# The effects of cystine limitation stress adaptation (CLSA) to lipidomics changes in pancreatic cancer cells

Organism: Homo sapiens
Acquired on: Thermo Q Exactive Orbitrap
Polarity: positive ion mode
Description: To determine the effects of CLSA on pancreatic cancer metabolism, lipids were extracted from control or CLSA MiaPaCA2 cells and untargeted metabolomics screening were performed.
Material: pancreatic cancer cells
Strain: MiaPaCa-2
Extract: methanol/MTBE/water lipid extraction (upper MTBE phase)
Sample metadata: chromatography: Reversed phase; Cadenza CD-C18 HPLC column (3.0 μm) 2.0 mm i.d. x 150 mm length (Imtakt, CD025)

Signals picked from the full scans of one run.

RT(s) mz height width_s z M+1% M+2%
638 526.2860 5.7e5 42 - - -
638 294.1548 5.4e5 32 - - -
638 425.1784 5.3e5 15 - - -
638 425.2148 5.3e5 12 - - -
638 371.1676 5.3e5 12 - - -
638 399.1626 5.3e5 12 - - -
638 345.1520 5.2e5 12 - - -
638 285.1314 5.0e5 15 - - -
638 292.1391 5.0e5 14 - - -
638 429.1522 4.9e5 21 - - -
638 426.2334 4.8e5 9 - - -
638 566.3172 4.6e5 34 - - -
638 239.0890 4.6e5 12 - - -
638 489.2308 4.4e5 15 - - -
638 560.4525 4.3e5 16 - - -
638 319.1863 4.2e5 12 - - -
638 367.1728 3.6e5 18 - - -
642 401.3415 3.1e6 15 - - -
642 436.2543 2.0e6 490 - - -
642 365.3028 1.9e6 12 - - -
642 457.2046 8.1e5 21 - - -
642 449.2488 7.5e5 19 - - -
642 602.4994 6.9e5 18 - - -
642 329.1571 6.9e5 22 - - -
642 422.2386 6.7e5 66 - - -
642 331.1863 5.9e5 15 - - -
642 459.2201 5.5e5 12 - - -
642 389.2283 5.3e5 15 - - -
642 524.3070 5.3e5 23 - - -
642 377.2278 5.2e5 12 - - -
642 411.1627 5.1e5 12 - - -
642 394.2073 5.0e5 28 - - -
642 399.1992 4.9e5 22 - - -
642 340.1967 4.9e5 18 - - -
642 450.2336 4.7e5 37 - - -
642 568.3329 4.4e5 29 - - -
642 405.2233 4.3e5 15 - - -
642 309.1309 4.1e5 15 - - -
642 470.2598 4.1e5 25 - - -
642 424.2177 4.0e5 32 - - -
642 269.1378 3.6e5 72 - - -
642 540.3380 3.6e5 12 - - -
644 544.4209 5.4e5 9 - - -
644 484.2756 4.9e5 15 - - -
644 393.2316 4.7e5 29 - - -
647 478.3378 5.6e5 15 - - -
647 586.3891 5.2e5 12 - - -
647 564.3380 4.3e5 26 - - -
647 548.3066 3.7e5 48 - - -
651 418.2800 5.6e6 475 1 25 -
651 462.3063 4.7e6 393 1 27 -
651 362.2536 4.1e6 23 - - -
651 404.2644 3.8e6 25 - - -
651 390.2850 3.2e6 25 - - -
651 448.2906 3.0e6 23 1 24 -
651 432.2958 2.4e6 23 - - -
651 350.2536 2.3e6 20 - - -
651 378.2486 2.3e6 478 - - -
651 392.2647 2.3e6 22 - - -
651 420.2960 2.3e6 20 1 24 -
651 492.3169 2.0e6 23 - - -
651 332.2068 1.9e6 456 - - -
651 476.3221 1.9e6 23 - - -
651 520.3484 1.8e6 23 1 28 -
651 464.3227 1.7e6 309 1 20 -
651 386.2537 1.3e6 26 - - -
651 432.2595 9.9e5 396 - - -
651 450.3067 9.5e5 20 - - -
651 490.3377 9.3e5 20 - - -
651 446.2751 8.5e5 17 - - -
651 447.3146 7.4e5 23 - - -
651 333.2465 5.2e5 15 - - -
651 344.2793 5.2e5 15 - - -
651 199.1887 5.0e5 11 - - -
651 610.3799 5.0e5 32 - - -
651 320.2430 5.0e5 17 - - -
651 422.3113 4.6e5 21 - - -
651 319.2310 3.6e5 11 - - -
651 428.3007 3.4e5 11 - - -
654 158.1904 3.8e6 402 - - -
654 374.2537 3.3e6 20 - - -
654 388.2694 2.7e6 20 - - -
654 348.2380 2.6e6 25 1 24 -
654 390.2487 2.5e6 482 - - -
654 364.2329 2.5e6 478 - - -
654 376.2694 2.5e6 20 - - -
654 346.2588 2.4e6 20 1 18 -
654 358.2588 1.7e6 20 - - -
654 536.3434 1.5e6 20 - - -
654 422.2752 1.3e6 383 - - -
654 406.2433 1.3e6 173 - - -
654 156.1384 1.1e6 264 - - -
654 336.2379 1.1e6 17 - - -
654 402.2487 1.1e6 446 - - -
654 550.3589 9.3e5 20 - - -
654 348.2744 7.8e5 380 - - -
654 518.3328 7.6e5 20 - - -
654 166.1227 7.0e5 95 - - -
654 276.2170 6.0e5 18 - - -
654 314.2689 5.1e5 23 - - -
654 240.2322 4.5e5 46 - - -
654 182.1905 4.2e5 11 - - -
654 318.2637 4.1e5 15 - - -
654 516.3531 4.0e5 15 - - -
654 169.1700 3.8e5 44 - - -
654 372.3107 3.7e5 20 - - -
654 488.3584 3.5e5 23 - - -
656 144.1747 5.6e6 27 - - -
656 487.3816 1.5e6 16 - - -
656 356.2431 1.2e6 19 - - -
656 508.3121 9.1e5 346 - - -
656 342.2275 7.1e5 18 - - -
656 142.1227 7.1e5 23 - - -
656 403.2888 6.7e5 17 - - -
656 420.3320 6.5e5 93 - - -
656 534.3639 5.8e5 20 - - -
656 580.3686 4.1e5 15 - - -
659 411.4310 1.2e6 11 - - -
659 344.2068 8.4e5 24 - - -
663 369.3841 5.5e5 12 - - -
665 153.1386 2.7e6 67 - - -
665 506.4203 1.8e6 8 - - -
665 854.6494 1.6e6 13 - - -
665 318.3929 6.7e5 11 - - -
665 168.1383 5.8e5 19 - - -
667 429.2399 5.6e6 11 1 28 -
667 819.5167 4.9e6 10 - - -
667 840.6345 3.2e6 13 1 54 -
667 435.3215 2.5e6 9 1 43 -
667 826.6186 2.0e6 14 - - -
667 576.4982 1.0e6 12 - - -
667 191.0702 9.4e5 11 - - -
668 882.6820 4.7e6 11 1 61 -
668 209.0809 4.5e6 9 - - -
668 167.0334 1.9e6 11 - - -
668 391.5312 1.7e6 8 - - -
668 508.3999 8.8e5 11 - - -
670 149.0184 7.7e5 9 - - -
675 360.2016 8.9e5 85 - - -
675 182.9852 6.4e5 14 - - -
675 411.4310 6.3e5 9 - - -
677 416.3009 1.0e6 130 - - -
677 298.3104 8.4e5 19 - - -
677 328.2482 7.9e5 37 - - -
677 171.1016 6.6e5 90 - - -
677 450.2335 4.1e5 16 - - -
677 308.1704 4.0e5 15 - - -
677 472.3272 3.9e5 36 - - -
681 432.2958 2.5e6 320 - - -
681 416.3734 2.0e6 14 1 43 -
681 562.3585 5.8e5 23 - - -
681 1067.4423 5.7e5 21 2 126 -
684 295.2632 1.3e6 21 - - -
684 400.2695 1.2e6 294 - - -
684 504.3533 9.9e5 39 - - -
684 375.2572 8.1e5 36 - - -
684 588.5021 7.0e5 15 - - -
684 462.2701 6.0e5 113 - - -
684 213.1123 5.5e5 87 - - -
684 289.2203 4.6e5 30 - - -
684 347.2259 4.3e5 75 - - -
684 608.3641 4.1e5 23 - - -
684 307.1945 3.6e5 28 - - -
684 566.3172 3.6e5 64 - - -
684 394.2072 3.5e5 20 - - -
687 312.3260 6.0e6 14 1 18 -
687 144.1747 6.0e6 17 - - -
687 413.4466 2.9e6 11 - - -
687 399.4310 1.9e6 14 - - -
687 330.2275 1.8e6 317 - - -
687 358.3315 1.1e6 36 - - -
687 460.3270 1.0e6 136 - - -
687 371.3995 8.4e5 11 - - -
687 442.4257 7.9e5 31 - - -
687 386.2900 7.8e5 36 - - -
687 328.2118 6.7e5 36 - - -
687 502.3378 6.6e5 31 - - -
687 385.4152 6.3e5 14 - - -
687 494.3325 5.8e5 33 - - -
687 220.1180 4.9e5 63 - - -
687 414.3942 3.5e5 24 - - -
687 536.3074 3.4e5 26 - - -
689 480.4259 6.3e5 11 - - -
689 361.2416 6.0e5 34 - - -
689 400.3786 5.1e5 28 - - -
689 181.1223 4.9e5 80 - - -
689 286.2013 4.9e5 31 - - -
689 359.2622 4.6e5 28 - - -
689 256.1543 4.1e5 64 - - -
689 187.0966 4.0e5 34 - - -
691 420.2593 2.7e6 323 1 26 -
691 364.2330 2.4e6 321 - - -
691 332.2431 2.0e6 140 1 18 -
691 406.2437 1.3e6 322 - - -
691 386.2538 1.1e6 39 - - -
691 358.2224 9.3e5 241 - - -
691 434.3627 6.5e5 11 - - -
691 458.3112 5.8e5 36 - - -
691 330.1911 5.3e5 87 - - -
691 566.3538 4.6e5 37 - - -
691 335.2257 3.9e5 19 - - -
695 949.4092 1.2e6 24 2 96 -
695 202.1802 6.3e5 27 - - -
695 592.3689 3.8e5 31 - - -
695 1068.4453 3.8e5 20 - - -
698 362.2537 3.6e6 138 - - -
698 434.2750 2.4e6 321 - - -
698 484.1636 1.3e6 11 - - -
698 486.1613 1.2e6 11 - - -
698 419.2835 1.2e6 36 - - -
698 480.3172 7.4e5 136 - - -
698 370.2588 6.0e5 22 - - -
698 358.2952 3.7e5 16 - - -
698 507.3357 3.7e5 24 - - -
698 288.1442 3.4e5 39 - - -
701 462.3063 4.1e6 321 - - -
701 367.3359 1.7e6 10 - - -
701 536.3434 1.3e6 299 - - -
701 518.3328 1.1e6 36 - - -
701 418.2436 9.8e5 149 - - -
701 408.2960 8.4e5 143 - - -
701 366.2486 8.0e5 80 - - -
701 414.2851 6.8e5 115 - - -
701 478.3378 5.2e5 102 - - -
701 464.3871 5.0e5 10 - - -
701 474.3428 3.9e5 28 - - -
701 458.2750 3.8e5 28 - - -
701 286.1650 3.8e5 47 - - -
703 404.2644 3.7e6 320 1 26 -
703 831.3746 1.6e6 27 2 111 -
703 508.3120 9.2e5 143 - - -
703 474.3065 9.1e5 289 - - -
703 394.2437 7.4e5 252 - - -
703 276.1442 7.4e5 79 - - -
703 182.1904 3.7e5 30 - - -
703 713.3399 3.6e5 26 - - -
705 338.2841 4.0e6 11 1 32 -
705 376.2330 3.0e6 323 - - -
705 338.3417 2.4e6 13 - - -
705 476.3221 1.9e6 138 - - -
705 439.4622 1.1e6 13 - - -
705 446.2753 9.6e5 317 - - -
705 276.1806 8.6e5 291 - - -
705 300.1806 6.9e5 87 - - -
705 488.3221 6.8e5 104 - - -
705 388.2330 6.5e5 111 - - -
705 435.2786 6.2e5 110 - - -
705 218.1388 6.2e5 92 - - -
705 524.3070 5.0e5 23 - - -
708 450.2700 1.2e6 320 - - -
708 272.1493 8.8e5 257 - - -
708 434.2388 8.4e5 80 - - -
708 506.2961 7.6e5 44 - - -
708 390.2123 6.7e5 105 - - -
708 319.1946 6.6e5 88 - - -
708 402.3580 6.4e5 11 - - -
708 510.2912 6.1e5 48 - - -
708 452.2853 5.2e5 80 - - -
708 441.2098 4.5e5 20 - - -
708 450.2336 4.3e5 15 - - -
708 353.1569 4.1e5 13 - - -
708 510.3275 3.9e5 50 - - -
711 397.2715 5.7e6 13 - - -
711 674.4837 2.9e6 13 - - -
711 341.3048 2.5e6 13 - - -
711 392.2279 2.4e6 54 - - -
711 408.2229 2.2e6 18 1 19 -
711 452.2492 1.9e6 23 1 15 -
711 460.4362 1.5e6 15 - - -
711 266.1598 1.3e6 66 - - -
711 364.1964 1.2e6 58 - - -
711 308.2068 1.1e6 323 - - -
711 405.3005 9.0e5 25 - - -
711 492.2803 8.7e5 28 - - -
711 374.2174 8.4e5 252 - - -
711 350.1811 7.8e5 28 - - -
711 550.3224 6.6e5 59 - - -
711 306.1547 6.6e5 26 - - -
711 526.2860 6.4e5 20 - - -
711 302.1599 6.3e5 28 - - -
711 339.1414 6.3e5 20 - - -
711 487.2152 6.1e5 15 - - -
711 482.2597 5.7e5 36 - - -
711 394.2075 5.3e5 12 - - -
711 294.1547 5.1e5 20 - - -
711 437.2573 5.1e5 36 - - -
711 216.1595 5.0e5 26 - - -
711 338.2173 4.7e5 50 - - -
711 264.1441 4.6e5 45 - - -
711 438.2335 4.0e5 72 - - -
714 298.3105 2.1e6 12 - - -
714 262.1649 1.9e6 297 - - -
714 413.1781 1.0e6 15 - - -
714 410.2387 9.0e5 18 - - -
714 466.2646 8.3e5 49 - - -
714 471.2205 7.0e5 12 - - -
714 396.2229 7.0e5 20 - - -
714 295.1153 6.8e5 23 - - -
714 404.2279 6.4e5 70 - - -
714 397.1833 6.3e5 23 - - -
714 324.2017 6.3e5 25 - - -
714 332.1702 6.1e5 33 - - -
714 508.2754 6.0e5 37 - - -
714 415.1940 5.9e5 12 - - -
714 269.0996 5.4e5 50 - - -
714 323.1894 5.3e5 59 - - -
714 522.2911 5.2e5 18 - - -
714 457.2043 5.1e5 17 - - -
714 305.2152 5.1e5 32 - - -
714 564.3380 4.6e5 44 - - -
714 420.2229 4.5e5 31 - - -
717 320.2068 2.0e6 320 - - -
717 1172.5789 1.2e6 26 1 73 -
717 322.2224 1.1e6 286 - - -
717 420.3320 8.1e5 87 - - -
717 283.1152 5.3e5 25 - - -
717 438.2700 5.2e5 89 - - -
717 478.2650 4.9e5 30 - - -
717 454.2649 4.9e5 36 - - -
717 291.1632 4.6e5 36 - - -
717 341.1571 4.2e5 42 - - -
717 383.1676 4.1e5 31 - - -
717 327.1414 3.7e5 72 - - -
720 334.2223 1.6e6 138 - - -
720 436.2909 1.1e6 318 - - -
720 506.3330 1.1e6 289 - - -
720 494.2963 1.0e6 248 - - -
720 534.3276 7.0e5 101 - - -
720 448.2544 6.8e5 113 - - -
720 421.2990 6.5e5 33 - - -
720 290.2325 4.9e5 50 - - -
720 552.3379 4.8e5 48 - - -
720 521.3518 4.8e5 23 - - -
720 154.1591 4.2e5 76 - - -
720 188.2283 4.2e5 34 - - -
720 378.3000 4.1e5 13 - - -
720 610.3797 4.1e5 101 - - -
720 422.3261 4.1e5 27 - - -
723 144.1747 5.9e6 33 - - -
723 464.3227 1.4e6 136 - - -
723 272.2220 6.2e5 62 - - -
723 255.1590 5.0e5 46 - - -
723 428.3007 4.6e5 38 - - -
723 466.3012 4.6e5 69 - - -
723 248.1855 4.2e5 26 - - -
723 380.2793 4.0e5 21 - - -
723 273.1695 3.8e5 20 - - -
725 374.2538 3.0e6 321 - - -
725 246.1700 1.2e6 325 - - -
725 734.4969 7.1e5 11 - - -
725 578.3900 4.4e5 73 - - -
725 171.1573 4.3e5 11 - - -
725 165.0911 4.2e5 72 - - -
728 448.2907 2.7e6 320 - - -
728 378.2487 2.5e6 320 1 19 -
728 350.2537 2.1e6 138 - - -
728 344.2432 2.1e6 320 - - -
728 338.3416 1.5e6 19 1 27 -
728 422.2752 1.3e6 318 - - -
728 302.2326 1.2e6 138 - - -
728 372.2381 8.8e5 142 - - -
728 522.3277 8.7e5 120 - - -
728 604.4005 8.5e5 11 - - -
728 439.4623 7.3e5 19 - - -
728 377.2367 6.1e5 134 - - -
728 425.4466 4.9e5 18 - - -
728 229.1435 3.6e5 23 - - -
731 406.2801 4.2e6 320 1 25 -
731 420.2964 1.9e6 138 - - -
731 492.3171 1.7e6 138 1 29 -
731 304.2119 1.7e6 321 - - -
731 403.2887 8.2e5 97 - - -
731 391.2521 5.9e5 122 - - -
731 594.3847 5.4e5 73 - - -
731 477.3253 5.3e5 68 - - -
731 344.2795 4.4e5 47 - - -
731 451.3611 4.4e5 11 - - -
731 258.2065 4.1e5 37 - - -
736 392.2645 2.2e6 142 - - -
736 316.2119 1.4e6 293 - - -
736 1020.6040 6.3e5 24 - - -
736 534.3637 5.8e5 56 - - -
736 318.1547 3.5e5 32 - - -
739 418.2801 5.3e6 320 - - -
739 688.4994 3.9e6 12 1 32 11
739 390.2487 2.7e6 321 - - -
739 274.2012 1.3e6 100 - - -
739 260.1857 7.9e5 83 - - -
739 306.2275 4.7e5 77 - - -
739 321.2101 3.6e5 26 - - -
739 243.1228 3.6e5 67 - - -
741 936.5108 1.6e6 27 - - -
741 356.2431 1.0e6 320 - - -
741 941.4652 5.7e5 24 1 55 -
741 320.2431 5.3e5 67 - - -
741 578.3536 4.3e5 42 - - -
741 479.3049 4.1e5 18 - - -
741 546.3638 4.1e5 89 - - -
741 194.1177 3.7e5 50 - - -
741 186.1126 3.6e5 95 - - -
